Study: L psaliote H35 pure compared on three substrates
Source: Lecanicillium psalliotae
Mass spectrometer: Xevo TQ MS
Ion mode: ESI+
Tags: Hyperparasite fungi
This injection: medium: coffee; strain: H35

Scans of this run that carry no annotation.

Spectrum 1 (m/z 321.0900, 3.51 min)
218.118 100
280.104 94
304.116 92
306.097 91
307.102 89
293.132 86
81.033 81
292.103 75
279.096 68
303.064 65
276.124 62
306.117 57
262.124 56
276.073 56
218.107 55
305.081 54
277.087 51
275.126 48
304.057 47
302.104 45
277.210 45
177.056 45
292.061 45
305.138 43
278.113 43
279.114 43

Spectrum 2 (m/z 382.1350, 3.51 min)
366.133 100
364.114 71
367.169 70
367.122 64
366.094 62
365.113 56
246.111 52
338.140 51
215.074 50
364.134 50
324.130 46
356.151 46
353.142 45
363.165 44
363.110 38
322.149 38
323.133 38
365.147 37
366.118 36
364.157 36
367.144 36
366.160 34
354.134 33
337.109 33
188.070 33
230.124 32
322.112 32
300.121 32

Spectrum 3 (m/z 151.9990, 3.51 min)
128.061 100
128.046 83
145.066 69

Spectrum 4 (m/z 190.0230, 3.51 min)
151.055 100
165.070 37
150.056 30
161.077 28
147.069 26
175.042 26
145.080 24
147.043 21
138.067 21
152.006 20
162.080 20
137.061 19
166.067 19
143.076 18
162.095 17
146.067 16
152.054 16
161.022 14
115.053 13
165.059 12
175.058 11
164.072 11

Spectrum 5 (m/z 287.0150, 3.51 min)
230.110 100
271.111 100
244.097 91
270.078 85
270.110 78
230.081 77
242.086 72
240.103 65
244.135 65
229.105 55
272.133 55
272.095 51
200.070 47
229.092 45
271.075 40
271.092 40
110.060 35
258.120 35
208.110 35
243.119 34
226.090 33
254.080 33
260.121 32
108.046 32
228.082 31
245.137 31
269.082 31
150.089 30

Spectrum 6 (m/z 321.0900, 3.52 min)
306.077 100
305.101 73
277.125 64
304.128 59
294.119 58
263.076 50
303.138 48
280.093 46
304.113 43
231.121 42
286.100 42
281.096 39
296.117 39
262.108 37
278.123 37
260.130 37
246.117 36
242.083 35
302.094 35
295.065 33
307.116 32
276.097 31
304.154 30
293.126 29
248.084 28
306.139 27
251.113 26
292.102 26

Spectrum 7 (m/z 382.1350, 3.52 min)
382.131 100
366.133 30
367.118 22
364.112 12
368.147 12
364.157 12
365.141 11
205.084 11
365.174 11
366.171 10
363.142 9
338.170 9
322.140 9
335.097 9
340.142 8
368.180 8
322.099 8
364.140 8
340.117 7
367.163 7
338.132 7
368.107 7
353.155 7
336.122 6
364.218 6
352.114 6
367.145 6
188.069 6

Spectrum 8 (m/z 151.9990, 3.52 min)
127.054 100
126.048 37
128.049 31
133.043 22

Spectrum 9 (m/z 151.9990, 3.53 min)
127.052 100
126.048 33
128.059 32
125.142 28
129.072 22
97.077 20
114.041 18
109.053 17
113.961 17
134.062 15
128.045 13

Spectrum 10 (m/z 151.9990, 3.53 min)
127.054 100
134.062 45
77.038 33
150.044 33
134.054 30
128.126 15
106.069 15

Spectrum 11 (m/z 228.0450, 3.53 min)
213.078 100
212.069 57
184.074 42
202.086 25
214.083 21
214.070 20
185.078 19
189.079 17
211.079 16
212.100 16
200.085 15
214.048 14

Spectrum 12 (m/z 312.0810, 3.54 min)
202.085 100
312.084 37
270.111 17
269.106 17
203.087 17
254.082 15
298.108 14
294.110 13
296.090 12
286.111 11
203.068 11
295.109 11
296.128 11
297.099 11
269.090 10
176.072 9
297.125 9
270.074 8
255.118 8
266.083 7
235.081 7
137.064 7
268.134 6
240.102 6
256.099 6
284.089 6
188.070 5
272.123 5

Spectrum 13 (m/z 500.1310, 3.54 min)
163.039 100
319.081 30
145.028 19
135.044 14
164.042 12
117.033 9
320.084 7

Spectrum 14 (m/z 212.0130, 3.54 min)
184.074 100
185.086 60
196.039 50
186.096 46
194.064 45
187.086 43
170.064 37
186.084 34
172.076 33
141.064 29
197.066 27
156.083 26
199.067 25
193.074 25
183.066 25
196.074 23
157.066 22
201.071 22
165.071 21
184.113 20
169.083 20
210.089 20
198.067 20
118.064 20
169.048 19
185.063 19
197.047 18
168.080 17

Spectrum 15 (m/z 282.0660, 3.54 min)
267.109 100
268.101 38
266.117 37
253.106 31
266.079 30
239.117 30
254.119 30
265.103 23
264.068 23
184.074 23
241.091 22
254.084 19
242.076 18
240.107 18
239.079 18
255.112 17
226.085 17
215.082 16
264.100 16
253.090 16
240.088 15
235.090 15
255.090 14
256.102 14
239.141 14
257.096 14
265.043 14
267.082 14

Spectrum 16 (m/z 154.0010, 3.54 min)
127.055 100
129.061 45
128.061 37
114.045 30
130.063 23
116.053 16
142.052 16

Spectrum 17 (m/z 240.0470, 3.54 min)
214.081 100
212.073 83
197.078 71
224.074 68
226.085 55
213.078 48
212.104 46
222.082 45
213.054 45
224.107 43
132.045 42
214.070 40
198.087 40
202.092 38
222.145 38
215.111 37
200.069 37
183.077 34
198.057 33
226.047 33
215.072 33
202.019 31
215.050 31
197.055 30
226.112 29
214.121 28
199.072 28
184.079 28

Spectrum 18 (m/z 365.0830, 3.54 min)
350.138 100
283.088 100
348.121 78
349.150 48
349.123 48
320.135 45
347.134 45
347.103 38
334.107 32
346.146 30
322.106 28
322.146 28
348.091 28
350.165 27
321.121 27
350.105 27
244.099 27
308.124 27
206.118 26
351.096 26
336.127 26
228.102 24
348.142 24
282.110 23
279.098 22
242.119 22
346.110 22
137.063 21

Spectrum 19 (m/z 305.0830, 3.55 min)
258.113 100
249.098 95
165.102 84
289.109 83
264.101 81
244.082 69
290.096 64
265.096 63
244.102 62
276.087 57
287.145 56
288.110 53
259.106 50
286.144 50
286.131 48
287.103 48
288.071 48
291.118 47
286.117 44
291.098 44
263.115 43
280.134 42
290.109 42
193.098 41
286.092 41
289.081 41
278.113 39
246.098 39

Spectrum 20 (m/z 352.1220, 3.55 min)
336.127 100
294.118 69
334.109 61
337.122 55
324.127 51
336.163 48
308.126 47
338.141 40
310.138 38
335.144 38
323.097 36
338.084 34
309.131 31
338.122 31
241.091 30
307.137 28
293.126 28
335.090 27
310.164 27
190.085 26
336.102 26
337.094 25
310.104 25
307.110 25
295.102 24
296.142 23
296.120 23
335.115 22

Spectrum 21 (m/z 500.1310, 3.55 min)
163.040 100
145.029 21
319.084 21
164.043 20
135.045 15
320.086 12
117.033 11
500.133 7
484.148 4

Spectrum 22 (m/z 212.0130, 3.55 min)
187.086 100
184.075 83
197.073 71
170.061 52
185.074 49
169.077 48
157.074 37
159.085 36
196.079 35
169.052 33
199.059 30
148.064 28
185.059 24
172.076 24
170.092 23
186.091 23
171.069 22
186.053 22
165.067 20
167.071 17
121.075 17
156.078 17
199.098 17
131.071 16
158.085 16
105.076 16
139.147 16
193.055 15

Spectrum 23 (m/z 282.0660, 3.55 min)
240.100 100
267.108 89
265.091 62
266.084 60
267.075 53
239.092 45
254.086 43
224.069 43
254.117 42
264.111 41
251.099 40
266.125 40
268.099 38
267.122 36
255.061 33
256.092 32
237.096 32
265.043 32
238.082 29
265.122 26
225.076 26
263.174 25
242.110 25
189.088 25
241.103 24
264.088 24
264.041 24
240.062 23

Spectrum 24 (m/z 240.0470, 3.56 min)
226.051 100
183.071 67
198.092 56
212.107 53
226.085 53
214.084 49
222.089 47
224.070 42
223.074 41
212.078 36
200.074 35
216.103 34
223.093 34
181.059 32
197.085 31
196.076 28
212.064 28
215.057 28
199.084 27
213.070 27
184.074 26
199.056 26
215.113 25
202.085 25
227.097 25
200.094 24
216.064 24
221.042 24

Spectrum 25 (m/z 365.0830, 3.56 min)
348.119 100
347.136 96
350.123 59
349.095 58
351.134 56
206.126 51
350.148 51
346.149 50
348.148 45
324.120 37
202.090 36
242.119 35
322.111 35
348.167 32
349.137 31
349.114 30
308.121 29
320.096 28
286.097 28
346.117 27
334.104 26
257.096 26
325.104 25
347.108 25
307.096 25
350.097 24
263.113 24
282.114 24

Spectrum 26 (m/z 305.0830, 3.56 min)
288.120 100
286.107 80
291.107 71
287.110 66
249.106 63
264.104 62
246.105 52
277.112 50
290.080 46
165.103 41
278.077 39
168.081 38
212.068 36
236.094 36
290.101 36
287.049 36
244.097 36
230.077 32
263.018 32
176.071 30
277.090 29
286.143 29
265.115 29
261.075 29
262.082 28
162.086 28
168.091 28
207.115 27

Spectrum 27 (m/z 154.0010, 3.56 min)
128.049 100
127.053 97
129.056 90
152.062 66
114.048 33
102.048 27
113.965 25
128.065 24
138.053 22
77.042 22
129.071 21
126.132 20
137.076 20

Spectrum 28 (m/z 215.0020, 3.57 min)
159.066 100
188.072 77
186.059 62
187.084 45
186.091 41
187.065 41
188.110 41
158.062 37
175.098 36
200.033 32
186.049 29
187.099 27
160.075 27
172.077 26
200.067 24
130.066 22
197.062 22

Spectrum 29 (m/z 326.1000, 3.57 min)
326.100 100
310.103 26
310.143 21
308.121 19
282.072 18
308.094 17
311.140 16
202.088 15
309.128 15
216.101 14
282.113 13
283.108 12
311.111 12
188.071 11
280.102 10
307.098 10
284.097 10
217.104 10
286.103 10
284.126 10
266.118 9
308.149 9
297.120 9
268.059 9
312.090 9
285.123 8
234.083 8
307.124 8

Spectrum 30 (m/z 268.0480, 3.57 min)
240.099 100
252.067 94
223.081 51
252.100 50
250.087 49
254.086 40
226.086 38
249.100 32
229.096 29
252.116 25
242.085 24
228.099 24
129.069 24
241.099 22
211.096 21
225.076 21
254.061 20
253.075 19
253.099 18
250.102 18
251.077 18
212.108 17
239.109 17
243.108 16
227.091 16
225.111 16
242.109 16
238.086 16

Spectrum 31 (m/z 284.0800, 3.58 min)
268.097 100
266.085 84
238.089 59
242.080 56
256.099 52
240.104 52
269.091 52
266.115 49
242.117 44
267.108 43
270.082 37
239.078 35
251.113 34
241.106 33
226.079 32
255.061 31
255.098 31
254.119 31
268.130 29
224.075 29
223.085 29
265.048 28
270.115 26
200.068 24
228.103 24
255.121 24
244.098 23
241.086 23

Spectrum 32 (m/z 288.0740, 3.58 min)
272.121 100
228.101 88
270.111 77
246.116 69
227.093 59
270.147 50
186.096 50
244.099 49
230.114 47
272.092 46
270.074 45
271.144 43
229.091 41
259.109 40
271.096 39
242.114 37
219.088 35
228.069 35
255.119 34
244.145 33
202.087 32
271.116 32
230.091 32
256.099 31
227.121 31
274.146 29
137.062 29
231.114 28

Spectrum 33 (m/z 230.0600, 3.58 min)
230.056 100
215.079 38
212.070 28
184.074 25
190.087 24
214.084 23
215.091 22
187.084 21
204.100 21
188.103 20
201.051 20
188.066 20
201.091 19
202.096 18
203.070 17
202.080 16
161.061 16
216.063 16
202.121 15
188.079 14
215.052 14
189.076 13
189.099 13
186.093 12
162.066 12
203.120 12
189.009 12
185.055 11

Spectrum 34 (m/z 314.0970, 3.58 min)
314.099 100
298.109 15
296.095 15
296.130 11
299.113 10
256.095 9
271.108 9
295.115 9
272.128 8
272.103 7
271.066 7
297.129 7
270.109 7
298.141 6
254.074 6
258.117 6
286.110 6
299.143 5
269.096 5
255.110 5
272.084 5
273.072 4
299.093 4
147.082 4
297.190 4
295.169 4
268.092 4
298.075 4

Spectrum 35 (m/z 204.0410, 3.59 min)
189.060 100
186.055 85
177.059 56
164.062 49
148.075 38
176.109 37
175.090 36
189.074 36
179.072 35
176.074 34
192.048 31
161.081 30
190.072 29
165.016 29
160.076 27
158.058 27
118.066 23
134.057 22
174.098 20
176.062 20
145.071 20
175.073 19
177.075 19
188.066 19
162.054 18
147.083 18
180.046 17
189.111 17

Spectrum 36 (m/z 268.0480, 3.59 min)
226.087 100
240.103 94
252.067 90
241.080 69
198.093 65
252.098 56
254.114 49
224.106 49
241.107 43
227.094 39
212.109 39
199.067 39
254.086 38
211.091 38
239.068 34
211.073 34
251.062 32
223.086 32
239.090 32
225.082 32
251.116 32
255.091 31
228.110 30
241.137 30
224.073 30
253.095 30
228.096 29
243.083 28

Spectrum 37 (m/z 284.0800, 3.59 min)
226.088 100
268.096 99
266.080 99
227.086 97
240.101 84
256.099 76
269.098 73
255.114 64
242.081 62
270.120 59
267.098 58
214.087 56
224.072 55
266.121 55
254.076 54
244.095 52
241.094 50
242.116 47
239.140 46
265.127 46
238.092 46
255.088 43
228.098 41
242.097 39
268.065 39
258.113 36
268.137 36
265.100 35

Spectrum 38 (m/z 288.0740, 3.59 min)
270.110 100
242.085 96
181.095 95
271.114 80
244.108 71
271.148 69
272.132 68
246.112 65
270.073 63
110.061 59
214.086 58
242.121 53
272.090 46
228.106 45
271.100 45
247.056 45
247.096 44
229.095 43
145.073 41
241.079 40
272.114 38
199.077 35
274.104 35
272.073 34
243.116 33
232.093 33
153.102 31
260.096 31

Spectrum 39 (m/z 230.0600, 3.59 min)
202.087 100
188.071 86
163.040 80
213.055 80
186.094 79
189.015 76
216.056 70
212.072 69
187.092 68
214.085 67
203.078 63
213.104 61
216.080 61
214.108 56
159.090 55
188.110 54
145.088 49
215.072 47
201.103 45
200.067 39
205.073 39
172.073 38
187.080 38
204.098 38
216.094 37
212.106 37
190.088 37
215.100 37

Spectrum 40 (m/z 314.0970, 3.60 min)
314.097 100
297.186 48
296.094 21
298.108 19
296.133 18
297.130 15
270.113 14
286.115 12
256.098 12
269.143 11
272.088 11
299.139 10
286.138 10
284.097 10
297.085 9
269.088 9
242.080 9
295.111 8
272.128 8
254.079 8
271.094 7
254.115 7
268.129 7
285.129 7
296.162 7
242.118 7
240.101 7
286.087 7

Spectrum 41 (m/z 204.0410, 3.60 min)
164.062 100
161.084 73
188.072 46
190.074 42
186.055 37
118.064 36
188.040 28
162.087 25
189.071 25
175.060 24
177.053 21
157.065 20
179.071 20
158.062 18
190.053 18
176.073 18
178.086 17
107.045 16
147.072 15
187.086 15
103.055 15
174.054 15
176.097 15
167.062 14
178.056 14
179.088 14
178.074 14
161.021 13

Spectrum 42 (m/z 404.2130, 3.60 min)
354.202 100
389.149 80
372.219 78
360.135 76
388.115 65
388.147 56
344.223 54
385.154 47
386.238 47
164.073 44
386.143 43
390.120 41
344.134 40
387.184 40
387.155 40
389.126 38
134.065 35
386.165 34
270.075 28
204.097 27
204.108 27
346.132 27
390.171 25
388.165 25
346.166 24
358.176 24
232.093 23
345.144 23

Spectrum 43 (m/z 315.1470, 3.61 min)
300.123 100
297.186 72
299.199 71
296.124 59
297.128 55
289.068 54
298.081 54
256.133 54
298.107 54
300.089 53
258.109 50
256.093 43
257.097 40
296.095 38
272.124 38
272.095 36
274.111 35
268.097 34
230.080 33
299.131 32
288.131 32
299.056 31
216.104 29
270.111 29
297.141 28
239.141 28
242.085 27
298.133 26

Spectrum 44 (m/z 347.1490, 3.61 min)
147.043 100
177.055 42
330.131 39
145.030 23
161.061 21
286.135 19
330.101 19
332.108 18
308.125 18
300.125 17
304.102 17
333.129 16
328.121 16
304.120 16
306.109 15
302.132 15
148.048 14
331.137 14
302.099 13
237.095 13
314.146 13
244.116 13
332.131 11
307.108 11
328.149 11
320.080 11
334.130 11

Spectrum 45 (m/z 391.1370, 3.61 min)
359.141 100
360.140 28
374.135 26
376.121 24
375.136 22
350.135 19
374.157 18
376.155 16
372.154 15
348.121 15
330.135 11
333.146 11
373.174 11
374.110 11
351.136 10
375.159 10
363.226 10
377.157 9
258.118 9
311.119 9
332.102 8
344.091 8
176.072 8
358.131 8
349.158 8
353.154 8

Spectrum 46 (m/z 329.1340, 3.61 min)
310.107 100
313.093 86
312.123 82
310.149 76
314.140 71
284.117 69
313.122 64
293.153 64
272.133 64
282.110 60
312.104 59
311.149 56
287.114 53
286.100 48
312.084 48
311.105 48
188.062 46
240.103 45
230.087 45
315.143 44
300.125 43
314.111 43
284.090 41
270.115 40
315.193 40
288.089 37
275.137 35
312.149 34

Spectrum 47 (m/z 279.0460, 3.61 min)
201.047 100
263.086 40
252.097 34
240.064 30
262.096 27
238.086 25
264.105 23
251.126 20
250.087 19
202.051 19
261.094 17
263.124 16
241.096 15
267.079 15
175.075 14
263.060 14
264.086 14
250.128 14
237.081 14
252.067 13
237.098 12
254.122 12
257.957 12
252.108 11
254.078 11
196.067 11
266.079 11
253.106 11

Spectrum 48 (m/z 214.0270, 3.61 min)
198.076 100
186.094 42
199.061 38
173.072 37
197.067 33
187.084 30
198.053 27
196.078 26
200.070 25
172.077 24
188.073 24
169.063 23
186.058 22
170.079 21
185.111 21
184.076 19
168.081 19
185.078 19
176.007 18
185.090 18
199.077 18
199.089 17
190.084 17
160.073 16
175.099 14
169.078 14
135.042 14
170.062 14

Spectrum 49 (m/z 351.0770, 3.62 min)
177.054 100
145.025 52
336.126 52
322.095 40
336.150 39
334.104 38
294.109 37
335.117 36
334.128 33
335.148 32
332.123 32
226.086 28
337.065 28
333.125 27
320.106 26
323.189 24
336.102 24
306.110 23
295.137 21
335.084 21
337.116 21
334.159 21
306.154 21
188.073 21
307.148 20
309.120 20
305.081 20
320.075 19

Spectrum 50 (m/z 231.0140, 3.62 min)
188.068 100
203.068 86
191.998 79
193.044 78
204.099 75
216.070 74
109.074 62
216.098 60
189.013 54
214.086 54
187.072 53
215.083 53
202.082 53
185.109 52
215.060 49
214.050 48
212.072 45
213.064 45
202.093 44
174.087 41
190.085 39
186.083 39
187.094 37
189.072 37
200.074 35
201.087 34
202.122 34
190.030 34

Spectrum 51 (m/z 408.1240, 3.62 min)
392.138 100
390.129 95
390.161 77
391.168 75
364.148 72
366.135 68
391.146 64
394.126 62
392.169 59
150.090 50
368.150 49
392.109 46
350.140 43
390.183 43
393.150 42
335.135 41
362.142 39
312.110 37
250.120 37
393.187 36
380.146 36
348.131 35
389.104 34
285.127 32
389.148 32
363.147 32
263.180 32
361.175 31
